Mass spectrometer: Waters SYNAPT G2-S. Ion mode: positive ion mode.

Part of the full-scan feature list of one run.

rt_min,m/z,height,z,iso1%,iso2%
2.14,165.065,6.7e2,-,-,-
2.14,198.112,6.6e2,-,-,-
2.14,236.092,6.5e2,-,-,-
2.14,264.038,6.5e2,-,-,-
2.14,241.143,6.4e2,-,-,-
2.14,164.093,6.3e2,-,-,-
2.14,289.116,6.1e2,-,-,-
2.14,326.037,6.1e2,-,-,-
2.14,146.060,5.8e2,-,-,-
2.14,253.162,5.6e2,-,-,-
2.14,323.121,5.5e2,-,-,-
2.14,151.098,5.5e2,-,-,-
2.14,150.030,5.1e2,-,-,-
2.16,125.107,2.4e3,-,-,-
2.16,149.060,2.0e3,-,-,-
2.16,134.060,2.0e3,-,-,-
2.16,162.055,2.0e3,-,-,-
2.16,167.056,1.9e3,-,-,-
2.16,266.137,1.3e3,-,-,-
2.16,313.070,1.3e3,-,-,-
2.16,209.128,9.2e2,-,-,-
2.16,249.069,9.2e2,-,-,-
2.16,248.064,9.1e2,-,-,-
2.16,147.055,8.7e2,-,-,-
2.16,192.087,8.6e2,-,-,-
2.16,209.103,8.4e2,-,-,-
2.16,181.072,7.5e2,-,-,-
2.16,256.117,7.3e2,-,-,-
2.16,196.097,7.1e2,-,-,-
2.16,223.144,6.9e2,-,-,-
2.16,416.263,6.8e2,-,-,-
2.16,208.133,6.7e2,-,-,-
2.16,271.048,6.5e2,-,-,-
2.16,106.065,6.2e2,-,-,-
2.16,425.157,6.0e2,-,-,-
2.16,350.085,5.9e2,-,-,-
2.16,275.052,5.8e2,-,-,-
2.16,305.090,5.8e2,-,-,-
2.16,293.149,5.7e2,-,-,-
2.16,285.112,5.1e2,-,-,-
2.16,260.073,4.9e2,-,-,-
2.16,252.100,4.9e2,-,-,-
2.16,218.118,4.8e2,-,-,-
2.19,191.081,1.3e3,-,-,-
2.19,319.126,1.2e3,-,-,-
2.19,291.084,1.1e3,-,-,-
2.19,264.120,1.0e3,-,-,-
2.19,415.100,1.0e3,-,-,-
2.19,187.123,9.8e2,-,-,-
2.19,272.094,9.4e2,-,-,-
2.19,184.097,8.6e2,-,-,-
2.19,310.146,8.1e2,-,-,-
2.19,248.127,7.6e2,-,-,-
2.19,105.070,7.2e2,-,-,-
2.19,326.196,7.1e2,-,-,-
2.19,188.092,6.9e2,-,-,-
2.19,120.081,6.7e2,-,-,-
2.19,140.071,6.6e2,-,-,-
2.19,248.090,6.4e2,-,-,-
2.19,143.118,6.2e2,-,-,-
2.19,138.066,5.9e2,-,-,-
2.19,121.040,5.7e2,-,-,-
2.19,242.102,5.6e2,-,-,-
2.19,176.070,5.3e2,-,-,-
2.19,203.035,5.2e2,-,-,-
2.19,170.128,5.1e2,-,-,-
2.19,407.168,4.8e2,-,-,-
2.20,226.082,2.7e3,-,-,-
2.20,152.071,2.3e3,1,15,-
2.20,269.076,2.2e3,-,-,-
2.20,190.062,2.0e3,-,-,-
2.20,238.105,2.0e3,-,-,-
2.20,378.148,1.9e3,-,-,-
2.20,179.118,1.6e3,-,-,-
2.20,215.103,1.5e3,-,-,-
2.20,177.102,1.5e3,-,-,-
2.20,209.092,1.4e3,-,-,-
2.20,612.180,1.3e3,-,-,-
2.20,399.127,1.2e3,-,-,-
2.20,185.129,1.2e3,-,-,-
2.20,260.077,1.0e3,-,-,-
2.20,242.139,9.9e2,-,-,-
2.20,133.076,9.8e2,-,-,-
2.20,229.119,9.1e2,-,-,-
2.20,335.100,8.3e2,-,-,-
2.20,250.143,8.3e2,-,-,-
2.20,261.097,8.2e2,-,-,-
2.20,214.108,6.9e2,-,-,-
2.20,280.095,6.3e2,-,-,-
2.20,225.124,6.0e2,-,-,-
2.20,283.111,5.9e2,-,-,-
2.20,334.090,5.3e2,-,-,-
2.20,168.066,5.3e2,-,-,-
2.22,172.039,2.6e3,1,16,-
2.22,685.201,2.4e3,-,-,-
2.22,146.118,2.2e3,-,-,-
2.22,185.071,1.9e3,-,-,-
2.22,298.201,1.7e3,-,-,-
2.22,257.095,1.6e3,-,-,-
2.22,208.071,1.6e3,-,-,-
2.22,233.092,1.4e3,-,-,-
2.22,298.114,1.2e3,-,-,-
2.22,194.081,1.1e3,-,-,-
2.22,205.098,1.1e3,-,-,-
2.22,519.111,1.0e3,-,-,-
2.22,100.076,9.5e2,-,-,-
2.22,219.124,8.3e2,-,-,-
2.22,270.077,8.3e2,-,-,-
2.22,309.111,7.7e2,-,-,-
2.22,194.117,6.7e2,-,-,-
2.22,148.076,6.6e2,-,-,-
2.22,176.107,5.9e2,-,-,-
2.22,325.150,5.8e2,-,-,-
2.22,220.083,5.3e2,-,-,-
2.22,142.097,5.2e2,-,-,-
2.24,152.057,2.6e3,-,-,-
2.24,202.107,2.0e3,-,-,-
2.24,611.182,1.7e3,-,-,-
2.24,419.132,1.0e3,-,-,-
2.24,174.091,9.0e2,-,-,-
2.24,128.027,8.7e2,-,-,-
2.24,197.092,7.7e2,-,-,-
2.24,267.101,6.6e2,-,-,-
2.24,158.060,6.5e2,-,-,-
2.24,289.126,5.8e2,-,-,-
2.24,272.111,5.5e2,-,-,-
2.24,230.101,5.4e2,-,-,-
2.24,235.133,5.2e2,-,-,-
2.25,122.024,1.8e3,-,-,-
2.25,208.096,1.4e3,-,-,-
2.25,687.198,9.4e2,-,-,-
2.25,471.089,8.0e2,-,-,-
2.25,216.123,7.9e2,-,-,-
2.25,180.066,6.7e2,-,-,-
2.25,487.063,6.5e2,-,-,-
2.25,355.069,6.4e2,-,-,-
2.25,240.102,6.2e2,-,-,-
2.27,273.075,2.6e3,-,-,-
2.27,190.123,2.1e3,-,-,-
2.27,308.104,1.5e3,-,-,-
2.27,246.133,1.3e3,1,28,-
2.27,224.128,1.1e3,-,-,-
2.27,133.064,1.0e3,-,-,-
2.27,761.217,8.9e2,-,-,-
2.27,376.056,6.8e2,-,-,-
2.27,116.107,6.3e2,-,-,-
2.27,133.101,6.1e2,-,-,-
2.27,210.112,4.9e2,-,-,-
2.27,198.043,4.8e2,-,-,-
2.29,187.180,1.7e3,-,-,-
2.29,238.093,1.0e3,-,-,-
2.29,226.038,9.6e2,-,-,-
2.29,489.102,8.4e2,-,-,-
2.29,110.035,7.8e2,-,-,-
2.29,231.112,6.4e2,-,-,-
2.29,249.123,6.2e2,-,-,-
2.29,203.110,6.1e2,-,-,-
2.29,261.085,5.0e2,-,-,-
2.29,284.111,4.9e2,-,-,-
2.29,251.113,4.8e2,-,-,-
2.31,283.127,1.8e3,-,-,-
2.31,135.055,1.6e3,-,-,-
2.31,113.023,1.4e3,-,-,-
2.31,120.044,1.2e3,-,-,-
2.31,226.143,1.0e3,-,-,-
2.31,137.060,1.0e3,-,-,-
2.31,355.047,9.0e2,-,-,-
2.31,287.146,8.9e2,-,-,-
2.31,110.060,7.7e2,-,-,-
2.31,164.107,7.3e2,-,-,-
2.31,356.242,5.2e2,-,-,-
2.31,388.393,5.1e2,-,-,-
2.32,271.092,2.4e3,-,-,-
2.32,136.076,1.3e3,-,-,-
2.32,200.091,1.3e3,-,-,-
2.32,125.071,1.0e3,-,-,-
2.32,281.149,1.0e3,-,-,-
2.32,287.144,8.5e2,-,-,-
2.32,350.122,7.9e2,-,-,-
2.32,174.055,7.9e2,-,-,-
2.32,187.108,7.1e2,-,-,-
2.32,229.154,6.4e2,-,-,-
2.32,487.506,5.8e2,-,-,-
2.32,167.107,5.7e2,-,-,-
2.32,187.071,5.1e2,-,-,-
2.32,309.108,5.0e2,-,-,-
2.34,686.199,1.8e3,-,-,-
2.34,232.154,1.8e3,-,-,-
2.34,257.030,1.2e3,-,-,-
2.34,204.068,1.0e3,-,-,-
2.34,239.106,8.8e2,-,-,-
2.34,206.117,7.4e2,-,-,-
2.34,281.051,6.0e2,-,-,-
2.34,259.104,5.8e2,-,-,-
2.34,731.179,5.3e2,-,-,-
2.34,195.076,5.3e2,-,-,-
2.34,131.086,5.2e2,-,-,-
2.34,142.122,5.1e2,-,-,-
2.34,254.101,5.0e2,-,-,-
2.34,513.092,4.9e2,-,-,-
2.36,834.239,1.5e3,-,-,-
2.36,114.102,6.3e2,-,-,-
2.37,154.086,1.5e3,-,-,-
2.37,128.070,7.9e2,-,-,-
2.37,208.063,6.5e2,-,-,-
2.37,186.058,5.8e2,-,-,-
2.37,160.043,5.7e2,-,-,-
2.37,762.218,5.3e2,-,-,-
2.37,222.112,5.3e2,-,-,-
2.39,206.081,2.2e3,1,14,-
2.39,394.148,1.0e3,-,-,-
2.39,137.071,8.5e2,-,-,-
2.39,257.046,7.3e2,-,-,-
2.39,112.075,6.4e2,-,-,-
2.39,634.181,6.1e2,-,-,-
2.39,613.181,5.9e2,-,-,-
2.39,324.154,5.6e2,-,-,-
2.39,134.071,5.3e2,-,-,-
2.41,218.138,1.7e3,1,21,-
2.41,368.165,6.8e2,-,-,-
2.41,147.092,6.3e2,-,-,-
2.41,127.061,5.9e2,-,-,-
2.41,109.076,5.1e2,-,-,-
2.43,178.088,1.0e3,-,-,-
2.43,155.118,7.9e2,-,-,-
2.43,154.097,7.6e2,-,-,-
2.43,253.154,6.9e2,-,-,-
2.43,283.133,6.6e2,-,-,-
2.43,721.213,6.0e2,2,81,-
2.43,190.107,5.9e2,-,-,-
2.43,223.108,5.6e2,-,-,-
2.45,116.046,1.1e3,-,-,-
2.45,111.092,7.2e2,-,-,-
2.45,133.032,6.1e2,-,-,-
2.45,364.124,5.9e2,-,-,-
2.45,800.740,5.4e2,-,-,-
2.45,164.071,5.2e2,-,-,-
2.45,633.680,5.1e2,-,-,-
2.45,339.076,5.1e2,-,-,-
2.45,159.019,5.1e2,-,-,-
2.47,186.075,1.4e3,-,-,-
2.47,808.254,9.2e2,-,-,-
2.47,791.729,6.7e2,2,57,-
2.47,335.123,5.3e2,-,-,-
2.47,792.223,5.2e2,-,-,-
2.47,231.139,5.0e2,-,-,-
2.47,298.147,4.8e2,-,-,-
2.49,791.222,1.9e3,1,20,-
2.49,712.201,1.1e3,2,67,-
2.49,314.091,9.8e2,-,-,-
2.49,167.071,7.6e2,-,-,-
2.49,210.149,7.0e2,-,-,-
2.49,196.998,5.6e2,-,-,-
2.51,633.180,2.5e3,-,-,-
2.51,282.133,2.0e3,-,-,-
2.51,720.714,1.3e3,-,-,-
2.51,300.143,9.0e2,-,-,-
2.51,178.024,7.2e2,-,-,-
2.51,791.720,6.6e2,2,58,-
2.51,515.537,6.5e2,-,-,-
2.51,368.171,5.6e2,-,-,-
2.51,810.201,4.9e2,-,-,-
2.52,160.075,2.1e3,-,-,-
2.54,799.737,1.6e3,2,81,-
2.57,355.046,9.5e2,-,-,-
2.57,275.076,5.7e2,-,-,-
2.59,239.139,2.3e3,1,17,-
2.59,164.056,9.9e2,-,-,-
2.59,212.127,5.4e2,-,-,-
2.59,240.160,4.9e2,-,-,-
2.61,134.096,2.1e3,1,13,-
2.61,833.238,1.8e3,1,80,54
2.61,230.138,1.2e3,-,-,-
2.61,267.134,8.8e2,-,-,-
2.61,162.091,7.9e2,-,-,-
2.61,259.100,4.8e2,-,-,-
2.63,650.206,2.3e3,-,-,-
2.63,261.123,7.5e2,-,-,-
2.63,641.693,6.8e2,-,-,-
2.63,197.128,6.5e2,-,-,-
2.63,181.097,5.2e2,-,-,-
2.64,832.238,2.1e3,-,-,-
2.64,151.086,1.7e3,-,-,-
2.64,126.022,1.2e3,-,-,-
2.64,173.164,7.3e2,-,-,-
2.64,211.106,5.4e2,-,-,-
2.64,299.156,5.3e2,-,-,-
2.66,808.249,1.6e3,1,26,-
2.66,207.113,1.3e3,-,-,-
2.66,299.159,6.2e2,-,-,-
2.66,238.143,5.2e2,-,-,-
2.68,176.077,2.5e3,-,-,-
2.68,177.054,1.2e3,-,-,-
2.68,163.111,5.5e2,-,-,-
2.68,161.107,4.9e2,-,-,-
2.69,378.147,1.8e3,1,20,-
2.69,234.148,1.5e3,-,-,-
2.69,729.227,1.2e3,2,49,-
2.69,140.107,1.1e3,-,-,-
2.69,173.109,6.8e2,-,-,-
2.69,197.007,6.4e2,-,-,-
2.69,156.065,6.3e2,-,-,-
2.72,192.102,2.3e3,-,-,-
2.72,492.163,2.1e3,1,16,-
2.72,191.118,1.9e3,1,24,-
2.72,148.112,1.6e3,1,16,-
2.72,186.112,1.2e3,-,-,-
2.72,185.071,1.2e3,-,-,-
2.72,309.144,8.1e2,-,-,-
2.72,298.146,7.7e2,-,-,-
2.72,106.029,7.4e2,-,-,-
2.72,808.748,6.8e2,-,-,-
2.72,146.096,6.6e2,-,-,-
2.72,127.123,6.0e2,-,-,-
2.72,179.069,5.7e2,-,-,-
2.72,168.101,4.9e2,-,-,-
2.74,251.138,1.8e3,1,16,-
2.74,170.092,1.5e3,-,-,-
2.74,116.048,7.1e2,-,-,-
2.74,183.068,5.4e2,-,-,-
2.74,244.154,5.1e2,-,-,-
2.76,181.033,6.1e2,-,-,-
2.76,182.048,6.0e2,-,-,-
2.76,536.163,5.1e2,-,-,-
2.77,162.055,1.8e3,-,-,-
2.77,219.112,1.3e3,1,25,-
2.77,172.097,1.2e3,-,-,-
2.77,149.107,1.1e3,-,-,-
2.77,209.117,8.7e2,-,-,-
2.77,191.106,8.5e2,-,-,-
2.77,149.096,7.0e2,-,-,-
2.77,355.049,6.9e2,-,-,-
2.77,147.059,5.8e2,-,-,-
2.77,227.127,5.7e2,-,-,-
2.77,145.048,5.2e2,-,-,-
2.77,165.056,5.0e2,-,-,-
2.79,237.123,2.6e3,1,18,-
2.79,263.138,1.0e3,-,-,-
2.79,233.127,7.6e2,-,-,-
2.79,128.070,7.1e2,-,-,-
2.79,158.096,6.1e2,-,-,-
2.79,151.076,5.7e2,-,-,-
2.79,178.052,5.6e2,-,-,-
2.79,193.105,5.6e2,-,-,-
2.81,177.102,2.2e3,-,-,-
2.81,457.087,1.2e3,1,28,-
2.81,255.133,1.2e3,-,-,-
2.81,449.105,1.0e3,1,29,-
2.81,272.063,9.8e2,-,-,-
2.81,175.072,7.6e2,-,-,-
2.81,206.045,7.2e2,-,-,-
2.81,223.143,5.5e2,-,-,-
2.83,126.055,1.5e3,-,-,-
2.83,177.128,1.0e3,-,-,-
2.83,122.060,7.9e2,-,-,-
2.83,145.028,7.0e2,-,-,-
2.83,319.125,7.0e2,-,-,-
2.84,270.170,2.7e3,1,19,-
2.84,252.159,2.3e3,1,22,-
2.84,177.126,7.8e2,-,-,-
2.84,359.123,6.3e2,-,-,-
2.84,132.102,5.8e2,-,-,-
2.84,164.107,5.7e2,-,-,-
2.84,164.081,5.5e2,-,-,-
2.84,274.078,5.4e2,-,-,-
2.86,126.066,2.0e3,-,-,-
2.86,195.112,1.7e3,-,-,-
2.86,109.064,1.0e3,-,-,-
2.86,132.138,1.0e3,-,-,-
2.86,184.096,6.0e2,-,-,-
2.86,197.092,5.1e2,-,-,-
2.88,108.045,5.2e2,-,-,-
2.93,609.052,1.0e3,1,42,32
2.95,716.059,6.6e2,-,-,-
2.96,233.092,1.6e3,-,-,-
2.96,551.059,8.1e2,-,-,-
2.99,713.064,1.6e3,-,-,-
2.99,181.061,1.5e3,-,-,-
2.99,821.067,8.7e2,-,-,-
2.99,604.058,7.5e2,-,-,-
2.99,687.199,6.6e2,1,51,-
2.99,158.060,6.3e2,-,-,-
2.99,792.568,5.2e2,-,-,-
3.01,285.046,9.7e2,-,-,-
3.03,126.055,1.4e3,-,-,-
3.03,140.107,7.7e2,-,-,-
3.03,186.112,5.5e2,-,-,-
3.04,216.123,1.1e3,-,-,-
3.04,710.067,6.9e2,-,-,-
3.06,606.059,1.8e3,-,-,-
3.06,447.051,1.5e3,-,-,-
3.06,604.064,1.1e3,-,-,-
3.06,551.060,8.8e2,-,-,-
3.06,603.064,7.2e2,-,-,-
3.06,312.546,5.1e2,-,-,-
3.06,662.058,4.8e2,-,-,-
3.08,177.043,1.1e3,-,-,-
3.08,498.057,8.4e2,-,-,-
3.08,287.044,7.0e2,-,-,-
3.09,150.077,1.9e3,-,-,-
